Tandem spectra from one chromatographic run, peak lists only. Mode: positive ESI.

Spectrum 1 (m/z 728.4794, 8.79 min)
117.0907:9 133.0871:3 157.1243:3 175.1334:4 313.1923:2 332.2072:3 447.2933:5 505.3334:3 563.3459:5 621.3833:3 679.4177:2 699.4800:5 699.9775:3 728.4780:100

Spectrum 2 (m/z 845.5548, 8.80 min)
103.0405:5 108.0844:17 115.0742:6 117.0931:8 157.1225:4 158.0759:4 159.1345:4 175.1330:8 235.1647:4 313.1971:5 389.2493:4 507.2745:5 817.0587:5 845.5529:100

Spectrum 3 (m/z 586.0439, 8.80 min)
99.0763:26 117.0904:20 177.1112:24 195.1241:21 305.1487:22 319.1313:28 331.2094:41 389.2511:48 390.2526:19 503.3149:20 505.3312:22 558.0145:22 563.3867:30 586.0420:100

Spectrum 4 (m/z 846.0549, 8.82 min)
87.0444:5 103.0376:6 108.0838:6 115.0741:5 117.0923:11 157.1197:13 175.1304:8 233.1738:6 389.2523:5 391.1985:6 505.3400:6 621.4272:5 797.5057:6 846.0547:100

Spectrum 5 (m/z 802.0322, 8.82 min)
103.0394:5 108.0845:5 115.0747:6 117.0910:9 175.1326:3 233.1743:8 303.1366:3 361.1800:3 389.2505:4 477.2718:3 651.3855:6 772.5204:3 773.0302:4 802.0284:100

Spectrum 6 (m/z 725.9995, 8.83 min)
103.0397:56 115.0753:42 117.0903:50 175.1337:45 186.1301:44 231.0621:34 385.2322:62 390.2569:42 447.2936:66 621.3877:40 699.4813:37 721.9861:46 722.4925:56 722.9998:100

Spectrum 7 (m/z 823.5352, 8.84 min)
117.0907:6 175.1312:5 177.1157:4 233.1724:5 249.1329:4 405.2085:4 447.2862:4 463.2452:3 505.3348:4 695.4129:5 753.4505:4 794.5330:4 811.4996:3 823.5338:100

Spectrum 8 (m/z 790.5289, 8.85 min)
103.0357:39 117.0901:100 175.1323:33 205.1064:37 361.1858:28 419.2272:66 447.2833:33 477.2712:48 535.3043:45 651.3870:53 709.4241:38 767.4681:45 787.5168:61 788.0225:47

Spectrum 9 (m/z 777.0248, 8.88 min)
99.0803:47 108.0841:45 117.0895:83 157.1217:47 175.1315:46 179.0976:43 233.1702:100 313.1909:63 375.1965:42 389.2422:80 433.2299:52 549.3175:44 607.3579:38 666.4020:44

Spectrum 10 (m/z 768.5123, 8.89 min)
103.0376:100 117.0880:93 179.0957:39 233.1701:60 291.2119:42 375.1911:59 433.2352:81 491.2740:76 607.3640:39 665.3947:43 723.4506:57 765.5011:51 766.5030:41 766.8173:61

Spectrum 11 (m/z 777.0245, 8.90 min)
103.0365:57 117.0888:75 157.0994:36 157.1217:48 175.1311:89 186.1240:62 208.1129:45 233.1732:59 389.2434:100 390.2415:36 491.2783:40 549.3168:43 607.3586:67 665.3965:56

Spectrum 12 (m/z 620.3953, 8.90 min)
125.9892:10 290.9244:8 331.9497:15 351.9530:13 353.9514:8 393.9641:29 413.9700:12 415.9654:14 455.9813:22 475.9879:29 477.9836:38 539.9990:100 540.9987:13 558.0094:33

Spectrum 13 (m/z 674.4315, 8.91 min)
79.0620:25 108.0828:56 117.0897:35 133.0844:27 175.1315:46 233.1749:25 329.1792:26 389.2519:30 434.2374:26 447.2980:42 505.3240:22 615.0605:25 654.4037:22 674.4296:100

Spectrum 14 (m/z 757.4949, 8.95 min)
117.0898:6 175.1331:3 233.1725:5 389.2080:4 389.2480:4 447.2520:4 447.2882:5 505.3355:4 563.3417:3 621.3734:4 728.4926:4 737.4534:4 755.4445:3 757.4926:100

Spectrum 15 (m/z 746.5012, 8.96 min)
115.0758:41 117.0528:64 117.0894:100 175.1302:52 186.1204:39 233.1740:37 447.2550:49 505.2976:53 563.3344:42 621.3799:54 621.3951:33 679.4262:38 737.4584:61 743.4970:36

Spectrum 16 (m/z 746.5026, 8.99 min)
108.0833:42 115.0743:45 117.0554:38 117.0910:100 157.1206:34 175.1316:54 186.1200:45 331.2076:39 389.2119:73 447.2540:68 505.3147:38 563.3414:39 621.3778:36 679.4205:33

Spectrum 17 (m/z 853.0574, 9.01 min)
108.0840:6 117.0903:6 133.0868:5 157.1230:5 175.1315:6 191.1261:5 233.1744:8 389.2538:6 447.2943:7 505.3308:4 579.3337:5 621.4106:4 637.3713:5 853.0615:100

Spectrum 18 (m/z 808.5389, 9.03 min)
103.0392:5 108.0850:13 117.0896:7 175.1330:4 186.1249:4 371.2428:3 375.2085:5 389.2522:4 447.2888:5 505.3394:4 506.3443:3 723.4473:4 781.4885:3 808.5334:100

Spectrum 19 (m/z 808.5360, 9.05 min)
115.0733:3 117.0901:8 175.1311:6 186.1260:4 233.1798:4 375.2014:4 389.2482:4 433.2365:4 447.2909:5 505.3296:5 549.3304:4 563.3739:4 665.4084:4 808.5321:100

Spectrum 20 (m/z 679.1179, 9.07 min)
108.0844:12 117.0888:21 175.1325:20 177.1104:13 233.1730:14 389.2390:10 405.2082:10 454.7750:10 490.3052:9 525.2820:10 539.3115:11 563.3708:13 641.3781:9 679.1093:100

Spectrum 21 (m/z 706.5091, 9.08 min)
99.0799:34 108.0848:60 115.0792:31 117.0903:76 133.0835:40 157.1235:36 175.1343:44 233.1718:36 702.7778:41 703.1158:67 703.4461:100 703.7810:39 704.1226:35 704.4417:30

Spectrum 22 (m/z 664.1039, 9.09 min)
115.0749:32 117.0920:21 133.0847:28 144.0787:14 166.0984:14 175.1335:20 186.1219:11 447.2996:15 481.2591:17 563.3738:18 585.8522:12 622.4242:13 655.3884:13 664.0973:100

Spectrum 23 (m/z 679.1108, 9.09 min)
115.0752:17 117.0909:30 175.1309:21 188.1046:12 233.1738:12 331.2061:15 368.2097:10 424.2475:11 433.2350:17 446.7667:15 447.2922:12 505.3343:11 549.3321:11 679.1088:100

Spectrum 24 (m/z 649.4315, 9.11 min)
87.0404:14 117.0903:24 157.1250:19 175.1341:15 233.1710:17 291.2144:14 313.1955:18 389.2117:16 429.2746:15 437.2329:14 447.2843:19 505.3267:17 563.3724:16 649.4219:100

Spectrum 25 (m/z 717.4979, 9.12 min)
115.0736:27 117.0902:68 157.1214:30 175.1314:53 233.1728:38 313.1960:27 389.2464:100 447.2907:90 448.2904:36 505.3277:49 563.3706:76 564.3742:34 621.4123:40 679.4543:33

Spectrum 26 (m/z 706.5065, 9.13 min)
87.0443:25 99.0792:97 103.0368:31 108.0829:40 115.0729:32 117.0895:89 133.0849:48 157.1238:50 175.1313:100 667.4135:26 702.7714:32 703.1102:40 703.4478:86 703.7789:25

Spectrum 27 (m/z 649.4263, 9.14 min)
89.0611:8 103.0369:12 115.0758:14 117.0900:22 233.1745:10 359.1972:7 389.2465:19 419.2495:8 447.2880:15 449.2675:9 505.3218:7 527.3203:8 585.8740:9 649.4190:100

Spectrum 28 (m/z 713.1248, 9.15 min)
99.0789:10 115.0729:14 117.0877:14 133.0839:13 175.1299:12 233.1714:9 447.2847:11 461.2789:7 479.2729:7 490.2998:7 505.3350:8 653.4207:10 711.4358:9 713.1243:100

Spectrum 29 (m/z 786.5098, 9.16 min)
108.0827:5 115.0730:10 117.0902:14 177.1127:6 233.1709:6 255.1556:6 313.1954:6 389.2163:9 447.2791:7 505.2969:8 505.3265:5 593.3780:6 757.5049:6 786.5082:100

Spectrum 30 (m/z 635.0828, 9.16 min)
89.0572:9 99.0800:11 115.0742:17 117.0892:12 197.1126:11 255.1549:9 349.1745:10 371.2330:13 389.2420:10 429.2678:9 447.2818:17 505.3260:13 523.3033:11 635.0767:100

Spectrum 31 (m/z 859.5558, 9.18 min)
99.0772:4 103.0355:3 108.0841:4 117.0898:8 175.1312:6 186.1204:4 233.1706:4 419.2145:4 447.2850:3 651.3805:5 709.4332:3 767.4756:3 805.5076:3 859.5568:100

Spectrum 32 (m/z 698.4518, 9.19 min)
117.0903:11 133.0848:12 157.1185:6 175.1296:6 188.0994:10 405.2352:7 469.2588:7 497.8104:6 519.3110:6 520.2927:7 623.3917:7 653.3912:6 696.4144:7 698.4448:100

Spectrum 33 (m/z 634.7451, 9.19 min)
99.0772:11 103.0373:10 108.0843:20 117.0879:16 133.0844:10 175.1249:12 359.2051:11 371.2447:11 389.2431:14 447.2810:15 505.3215:10 563.3605:10 621.4045:11 634.7378:100

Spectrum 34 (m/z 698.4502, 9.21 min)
89.0564:5 115.0738:6 117.0890:10 133.0835:11 144.0726:6 177.1090:6 345.7071:6 349.1722:6 447.2903:5 549.3354:9 623.3867:7 681.4182:5 695.4406:7 698.4449:100

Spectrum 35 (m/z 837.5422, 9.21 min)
115.0738:4 117.0897:7 157.1163:5 175.1294:7 186.1213:3 244.1620:4 375.1895:4 389.2441:3 447.2836:5 467.2981:4 563.3735:4 607.3529:3 835.5170:3 837.5400:100

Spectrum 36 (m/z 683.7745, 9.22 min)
99.0777:6 115.0719:7 117.0901:9 133.0860:6 166.0871:6 177.1128:6 349.1759:6 405.2363:7 446.2674:5 447.2884:5 477.2889:5 556.3324:5 681.4126:5 683.7692:100

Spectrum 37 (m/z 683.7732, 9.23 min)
87.0421:6 108.0841:6 115.0723:8 117.0904:7 133.0846:6 175.1305:10 177.1100:6 447.2812:8 505.3244:6 521.3237:6 549.3472:6 609.3647:6 681.4125:8 683.7698:100

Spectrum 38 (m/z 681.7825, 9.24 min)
87.0405:58 117.0889:100 133.0830:67 175.1306:71 177.1100:56 233.1676:72 361.2112:67 389.2431:55 405.2388:55 407.2145:58 429.2715:58 447.2814:55 491.3018:62 505.3234:59

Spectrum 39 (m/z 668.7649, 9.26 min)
103.0387:7 108.0826:8 115.0726:7 117.0886:10 133.0822:8 157.1187:8 175.1315:7 419.2576:6 425.2476:7 447.2859:11 505.3174:10 621.4075:7 623.3854:7 668.7591:100

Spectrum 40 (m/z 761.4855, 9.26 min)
89.0560:5 99.0771:6 115.0735:5 117.0893:7 133.0849:6 166.0870:5 177.1133:6 484.2770:6 757.5046:23 758.0071:100 758.5071:88 759.0086:40 759.5094:13 761.4822:77

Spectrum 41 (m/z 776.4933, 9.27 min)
117.0884:13 133.0845:12 144.0716:12 157.1185:14 175.1282:14 349.1699:9 447.2859:15 505.3283:11 563.3573:12 621.4050:9 717.1270:10 721.8061:9 723.4615:16 776.4918:100

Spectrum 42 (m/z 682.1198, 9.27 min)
117.0903:80 133.0829:83 175.1317:50 233.1703:46 405.2329:39 433.2653:57 437.2281:51 447.2801:100 491.2881:47 505.3257:44 549.3228:45 549.3525:50 678.4396:50 678.7614:66

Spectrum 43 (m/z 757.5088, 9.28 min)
99.0790:2 117.0882:5 133.0832:2 175.1307:4 215.1396:2 331.2043:2 389.2453:5 447.2836:2 505.3250:4 563.3646:2 621.4077:4 679.4495:4 737.4912:2 757.5088:100

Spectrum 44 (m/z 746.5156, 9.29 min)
117.0899:68 157.1190:32 175.1308:77 233.1689:60 313.1919:33 331.2036:52 389.2435:100 447.2861:99 505.3250:82 563.3669:49 564.3715:44 621.4092:69 679.4470:57 737.4923:40

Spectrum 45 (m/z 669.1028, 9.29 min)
115.0737:6 117.0893:13 133.0822:8 157.1195:6 233.1721:7 331.2039:6 389.2434:7 393.2065:6 447.2857:9 496.3116:6 505.3257:7 666.4028:6 667.3981:8 669.0980:100

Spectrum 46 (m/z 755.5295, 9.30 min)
99.0795:34 115.0728:32 117.0892:95 175.1315:60 186.1236:30 233.1720:57 331.2036:32 371.2344:40 389.2463:53 447.2820:96 505.3268:100 563.3691:61 621.4105:52 737.4928:34

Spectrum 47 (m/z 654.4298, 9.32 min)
99.0778:7 108.0850:6 115.0750:10 117.0903:12 133.0844:7 144.0744:10 175.1320:13 233.1738:7 389.2427:13 447.2836:8 454.2665:7 563.3649:9 567.3292:7 654.4257:100

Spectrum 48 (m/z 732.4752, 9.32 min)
99.0792:6 108.0855:5 115.0737:9 117.0886:12 133.0864:8 166.0887:5 175.1312:12 177.1105:5 233.1731:5 353.2027:5 374.2197:5 377.2111:4 447.2860:6 732.4728:100

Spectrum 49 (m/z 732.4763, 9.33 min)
99.0793:5 108.0828:4 115.0739:8 117.0897:5 133.0848:4 157.1225:5 177.1124:4 191.1264:4 197.1124:5 233.1727:4 377.2085:5 678.1117:4 725.4537:5 732.4755:100

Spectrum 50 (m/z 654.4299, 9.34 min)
99.0790:5 117.0890:9 175.1307:8 233.1718:6 313.1951:5 389.2431:6 393.2068:6 394.2130:6 417.2456:5 433.2393:6 447.2843:8 505.3231:6 563.3701:7 654.4260:100

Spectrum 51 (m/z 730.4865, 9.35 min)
99.0798:100 103.0373:66 115.0743:43 117.0902:85 133.0844:48 144.0751:47 166.0943:51 175.1314:48 374.7223:41 417.2562:41 476.7952:48 477.3008:44 491.3193:55 651.4258:50

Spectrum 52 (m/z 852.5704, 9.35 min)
108.0841:6 115.0737:8 117.0889:7 157.1204:6 186.1175:10 329.1950:6 389.2448:5 433.2325:6 447.2911:9 491.2880:6 795.8484:6 839.5143:6 849.5453:6 852.5709:100

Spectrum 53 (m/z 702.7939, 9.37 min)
99.0795:6 115.0751:5 117.0906:11 133.0848:11 175.1329:7 177.1103:7 305.1540:6 411.2282:5 461.2834:5 475.2922:5 476.2944:6 477.2925:6 505.3164:8 702.7895:100

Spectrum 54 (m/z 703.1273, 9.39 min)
87.0438:4 115.0768:4 117.0913:5 133.0853:4 175.1315:3 177.1103:5 255.1597:4 333.1873:3 361.2143:4 377.2148:4 454.2777:4 639.3954:4 700.0904:4 703.1237:100

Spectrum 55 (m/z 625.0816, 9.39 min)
117.0903:3 331.9549:3 393.9688:5 413.9756:3 415.9697:2 455.9836:4 475.9905:5 477.9849:8 540.0035:15 541.0062:4 558.0139:7 622.0257:100 623.0282:45 625.0771:22

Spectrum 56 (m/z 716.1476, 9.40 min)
115.0747:57 117.0889:100 133.0839:65 144.0781:39 166.0894:34 175.1307:61 177.1122:42 233.1744:31 447.2869:36 651.4287:33 655.3826:32 713.1226:35 713.4169:36 713.4661:31

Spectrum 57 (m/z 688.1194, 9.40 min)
87.0425:9 115.0745:6 117.0889:13 133.0845:6 157.1201:5 319.1689:5 389.2460:6 391.2282:4 425.7537:4 433.2724:4 477.2976:4 512.3080:4 593.3843:4 688.1144:100

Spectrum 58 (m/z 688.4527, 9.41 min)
99.0789:7 117.0893:10 133.0849:9 175.1313:5 177.1114:7 233.1737:4 377.2034:5 417.2562:4 446.2814:4 447.2931:5 461.2848:4 521.3196:4 563.3658:4 688.4493:100

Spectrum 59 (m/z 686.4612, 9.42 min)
99.0783:53 108.0845:51 115.0738:61 117.0886:84 133.0841:100 144.0762:50 175.1321:59 177.1101:72 233.1714:53 421.2354:57 433.2761:60 477.3012:62 668.4197:50 683.4366:93

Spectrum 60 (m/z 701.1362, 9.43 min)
115.0732:100 117.0898:67 133.0858:33 175.1297:44 186.1207:31 233.1712:38 371.2375:32 389.2444:59 433.2633:33 521.3200:30 607.3823:32 697.4359:40 698.1146:38 698.4539:39

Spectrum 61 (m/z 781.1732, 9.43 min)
117.0902:10 157.1193:5 166.0883:5 175.1306:8 233.1716:7 389.2467:10 390.2462:5 447.2871:12 477.2675:5 505.3305:5 563.3670:6 621.4092:9 679.4529:8 781.1695:100

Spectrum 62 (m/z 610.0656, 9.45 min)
99.0782:6 103.0391:7 115.0740:10 117.0907:11 157.1187:7 175.1301:7 313.1934:7 331.2046:7 381.2295:7 389.2427:12 447.2831:12 505.3261:7 563.3625:7 610.0626:100

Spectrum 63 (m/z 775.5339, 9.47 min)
115.0731:33 117.0886:80 175.1290:54 233.1708:32 313.1937:26 331.2016:23 389.2426:65 447.2843:100 505.3249:71 506.3270:28 563.3665:59 621.4070:47 679.4503:52 737.4930:27

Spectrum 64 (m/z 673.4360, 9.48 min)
99.0777:5 117.0892:6 133.0837:7 144.0730:6 175.1287:5 233.1715:8 349.1798:5 371.2239:5 389.2457:5 407.2144:5 433.2675:5 447.2868:4 563.3629:6 673.4326:100

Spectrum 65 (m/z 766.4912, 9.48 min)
87.0416:6 99.0794:6 108.0842:9 115.0730:17 117.0888:11 133.0838:7 144.0745:8 157.1194:11 175.1297:20 177.1064:5 233.1689:12 291.2079:6 319.1638:5 766.4904:100

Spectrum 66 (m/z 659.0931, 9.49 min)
87.0421:5 103.0374:5 108.0847:6 115.0737:9 117.0895:5 133.0808:5 157.1180:7 375.2253:6 388.2310:6 419.2501:6 447.2834:8 449.2665:5 653.3923:6 659.0873:100

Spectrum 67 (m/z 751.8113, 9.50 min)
87.0435:5 99.0790:4 108.0812:4 117.0878:7 133.0827:6 144.0748:5 175.1291:6 177.1082:4 389.2409:3 453.2754:4 468.2875:4 697.4274:6 711.4335:5 751.8093:100

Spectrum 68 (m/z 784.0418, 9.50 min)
115.0719:46 117.0877:83 175.1294:52 186.1161:53 389.2416:78 447.2824:92 505.3221:98 563.3643:67 621.4037:86 679.4423:73 780.8257:92 781.1578:100 781.4960:84 781.8275:61

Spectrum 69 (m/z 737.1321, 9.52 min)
99.0772:4 115.0714:3 117.0867:4 133.0839:4 175.1282:4 188.1033:3 233.1675:3 360.1958:3 403.2331:3 411.2361:3 440.2515:3 454.2669:3 505.2995:3 737.1312:100

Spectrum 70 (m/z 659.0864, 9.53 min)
108.0819:4 115.0715:4 117.0870:6 133.0818:5 363.1843:4 389.2391:7 396.2255:4 447.2825:9 483.2932:4 505.3225:4 581.3337:4 595.3488:4 621.3977:4 659.0828:100

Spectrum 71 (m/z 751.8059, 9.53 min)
99.0768:6 115.0705:6 117.0880:7 133.0812:5 144.0765:5 175.1281:6 177.1095:4 331.1983:5 349.1700:5 381.2246:4 433.2583:7 447.2712:5 674.0663:5 751.8046:100

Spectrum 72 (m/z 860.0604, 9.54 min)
117.0892:4 147.0962:3 175.1274:4 313.1883:4 389.2344:3 419.2461:3 447.2809:3 505.3201:3 535.3253:3 563.3624:5 651.4041:4 709.4514:3 858.5499:4 860.0633:100

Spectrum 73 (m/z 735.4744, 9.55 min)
87.0395:55 115.0709:100 117.0884:92 133.0808:66 175.1291:71 177.1076:69 221.1290:49 233.1643:62 404.2279:48 418.2318:48 477.2896:49 549.3286:66 731.7771:56 732.4523:66

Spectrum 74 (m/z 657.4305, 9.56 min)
133.0827:53 144.0701:32 173.0929:29 175.1250:41 186.1176:37 371.2291:37 380.2312:37 389.2379:100 447.2759:62 505.3182:32 563.3579:39 621.3945:45 654.0732:45 654.4035:35

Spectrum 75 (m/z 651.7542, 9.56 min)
117.0874:68 133.0800:47 157.1163:43 175.1276:36 305.1489:55 363.1847:32 421.2270:32 447.2774:100 454.2658:31 483.2822:31 505.3149:32 563.3564:31 595.3459:30 621.3937:30

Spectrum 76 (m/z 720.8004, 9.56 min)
117.0876:100 157.1184:50 175.1280:52 177.1086:52 233.1656:55 319.1660:49 377.2001:44 388.2256:48 393.2014:47 431.2624:48 432.2516:58 447.2740:60 579.3476:44 717.7758:83

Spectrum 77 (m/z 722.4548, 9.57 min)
87.0414:3 115.0721:4 117.0872:6 133.0812:5 175.1270:5 177.1051:3 233.1677:4 377.2011:4 389.2379:5 391.2210:3 481.2451:3 555.3350:3 709.4465:3 722.4525:100

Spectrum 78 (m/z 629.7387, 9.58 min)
99.0774:5 115.0723:4 117.0859:6 133.0822:6 157.1179:7 175.1269:6 233.1677:5 389.2358:10 435.2440:4 439.2567:4 447.2749:10 505.3186:7 621.3979:5 629.7303:100

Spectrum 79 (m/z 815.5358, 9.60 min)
115.0732:2 117.0878:4 175.1291:4 186.1204:2 233.1679:2 389.2390:3 447.2793:5 505.3175:4 563.3594:3 621.4011:4 622.3987:2 679.4443:4 737.4757:3 815.5361:100

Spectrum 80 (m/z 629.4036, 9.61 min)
117.0879:4 175.1290:5 313.1889:5 331.2011:5 380.2337:4 389.2412:6 447.2761:9 448.2776:5 468.2869:6 505.3172:6 526.3271:4 563.3593:5 621.3947:5 629.4005:100

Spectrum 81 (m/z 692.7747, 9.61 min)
115.0713:4 117.0877:7 343.1988:4 349.1681:4 377.2025:5 389.2378:4 393.1966:3 425.2497:3 449.2596:3 504.3086:4 505.3136:4 521.3115:4 690.4388:3 692.7714:100

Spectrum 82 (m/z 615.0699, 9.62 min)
87.0421:55 89.0561:49 99.0770:63 108.0811:83 115.0715:49 133.0804:58 157.1177:68 175.1263:49 233.1686:64 331.1973:58 389.2391:80 447.2793:100 505.3163:68 563.3611:79

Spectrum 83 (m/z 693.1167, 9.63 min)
89.0565:4 117.0888:8 133.0842:4 175.1294:3 389.2379:4 393.1998:4 405.2325:3 447.2820:4 451.2370:4 475.2762:4 505.3208:4 535.3253:3 563.3687:3 693.1130:100

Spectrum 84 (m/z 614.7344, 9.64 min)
108.0829:7 115.0727:5 117.0881:8 133.0830:4 175.1304:5 351.2187:5 389.2411:10 429.2691:5 447.2834:10 449.2653:6 503.3062:6 505.3252:8 563.3663:7 614.7316:100

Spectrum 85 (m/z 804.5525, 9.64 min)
117.0885:66 157.0997:30 175.1295:64 233.1699:57 331.2009:42 389.2425:84 447.2838:100 505.3253:69 563.3645:67 621.4062:52 622.4088:26 679.4423:50 737.4871:38 795.5244:26

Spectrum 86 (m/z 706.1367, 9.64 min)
117.0891:76 133.0820:72 175.1305:58 233.1694:62 331.2037:61 389.2417:66 447.2860:80 505.3208:100 527.3226:57 563.3659:74 621.4063:79 683.4044:56 702.4446:89 702.7789:99

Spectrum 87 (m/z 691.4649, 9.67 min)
87.0432:45 117.0890:73 133.0834:55 175.1310:100 313.1929:47 389.2411:65 447.2885:85 505.3215:73 563.3670:57 621.4080:59 679.4482:56 687.7719:52 688.1034:57 688.4393:71

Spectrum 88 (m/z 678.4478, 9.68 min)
115.0742:3 117.0911:7 133.0859:4 175.1321:6 305.1540:3 331.2101:2 363.1935:3 389.2462:6 396.2353:3 421.2363:4 447.2843:9 505.3315:6 563.3727:3 678.4445:100

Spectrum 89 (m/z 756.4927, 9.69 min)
115.0743:3 117.0901:4 133.0830:3 147.0988:4 157.1208:3 177.1112:3 410.2491:3 419.2511:4 432.2621:3 433.2707:3 439.2685:3 579.3666:3 753.4846:3 756.4918:100

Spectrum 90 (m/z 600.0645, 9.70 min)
117.0911:4 157.1222:4 380.7382:4 390.2548:4 419.2564:4 447.2870:7 453.7893:4 477.2961:4 505.3318:7 506.3336:4 511.3282:6 549.3560:4 563.3652:4 600.0610:100

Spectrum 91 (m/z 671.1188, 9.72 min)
115.0757:63 117.0906:97 133.0846:56 175.1328:59 177.1104:53 305.1566:100 367.2162:68 396.2373:60 425.2579:84 425.7590:58 447.2911:91 505.3293:82 595.3580:53 653.4033:68

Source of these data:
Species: Mus musculus
Acquired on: maXis
Treatment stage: Post-treatment
Treatment: drinking water only (control)
Material: feces
Method: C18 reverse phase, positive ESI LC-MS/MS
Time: day after treatment: d15
Repository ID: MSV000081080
